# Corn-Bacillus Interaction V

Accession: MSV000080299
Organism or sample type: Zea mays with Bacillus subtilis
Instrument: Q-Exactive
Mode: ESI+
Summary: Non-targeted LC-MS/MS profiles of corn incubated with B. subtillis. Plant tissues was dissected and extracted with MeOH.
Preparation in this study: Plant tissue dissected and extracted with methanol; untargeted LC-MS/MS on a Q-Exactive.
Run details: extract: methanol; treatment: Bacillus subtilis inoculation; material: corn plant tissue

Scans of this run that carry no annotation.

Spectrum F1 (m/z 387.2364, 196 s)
86.097 1
89.060 1
137.098 1
150.078 1
202.110 1
322.977 1
387.235 100

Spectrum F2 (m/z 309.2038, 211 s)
81.071 3
95.086 3
107.086 2
123.081 2
123.118 4
133.102 3
145.103 2
159.118 3
181.085 3
202.109 3
205.124 3
292.199 2
306.346 2
309.202 100

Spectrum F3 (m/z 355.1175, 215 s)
81.070 2
90.977 18
102.092 2
109.065 10
119.086 2
136.063 5
137.060 100
138.063 10
175.078 2
220.938 14
231.069 7
288.926 7
308.903 3
355.118 3

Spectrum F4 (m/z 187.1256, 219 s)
83.087 9
84.960 17
88.022 40
88.953 9
90.948 3
118.944 3
119.976 5
143.998 5
148.088 3
163.943 3
164.986 7
165.984 3
181.953 3
187.123 100

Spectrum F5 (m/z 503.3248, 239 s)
95.086 1
107.086 1
119.087 3
121.102 2
123.082 1
123.118 1
133.102 1
140.069 1
145.103 2
157.103 1
159.119 1
173.134 3
447.353 1
503.319 100

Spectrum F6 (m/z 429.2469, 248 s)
81.071 5
90.977 10
93.071 3
95.050 3
107.086 4
119.086 3
123.117 3
133.066 5
145.103 4
147.119 3
226.955 4
347.233 3
353.217 3
429.246 100

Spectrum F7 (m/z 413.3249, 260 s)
80.948 8
90.977 5
93.071 5
95.087 5
97.065 7
107.086 5
109.066 4
109.102 4
119.086 7
121.103 5
131.087 4
161.134 4
301.146 6
413.331 100

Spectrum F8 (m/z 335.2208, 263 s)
80.949 6
81.071 9
95.086 10
107.086 9
109.102 9
111.081 7
119.086 7
123.118 10
147.119 7
177.057 9
213.117 6
317.213 6
319.193 6
335.225 100

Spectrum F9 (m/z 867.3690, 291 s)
120.967 3
207.999 5
300.133 3
437.193 58
438.204 6
453.168 100
454.172 32
455.174 6
733.481 4

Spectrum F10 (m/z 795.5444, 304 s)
184.076 1
795.544 100

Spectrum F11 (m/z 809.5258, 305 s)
81.071 2
86.097 5
89.060 2
109.102 2
117.092 2
146.983 4
147.118 1
184.074 18
597.530 2
737.377 2
737.501 45
738.505 18
739.520 6
809.524 100

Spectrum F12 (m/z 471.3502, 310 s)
81.070 46
95.086 73
107.086 55
109.101 55
119.085 54
121.101 58
135.117 45
147.117 47
187.148 50
201.164 64
205.159 49
407.331 63
425.342 100
471.355 58

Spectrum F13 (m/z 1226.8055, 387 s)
161.096 2
163.112 2
188.083 2
203.106 16
204.110 2
217.159 2
219.174 8
220.178 1
259.169 100
260.172 17
447.345 1

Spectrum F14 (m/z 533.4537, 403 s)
83.086 1
533.454 100
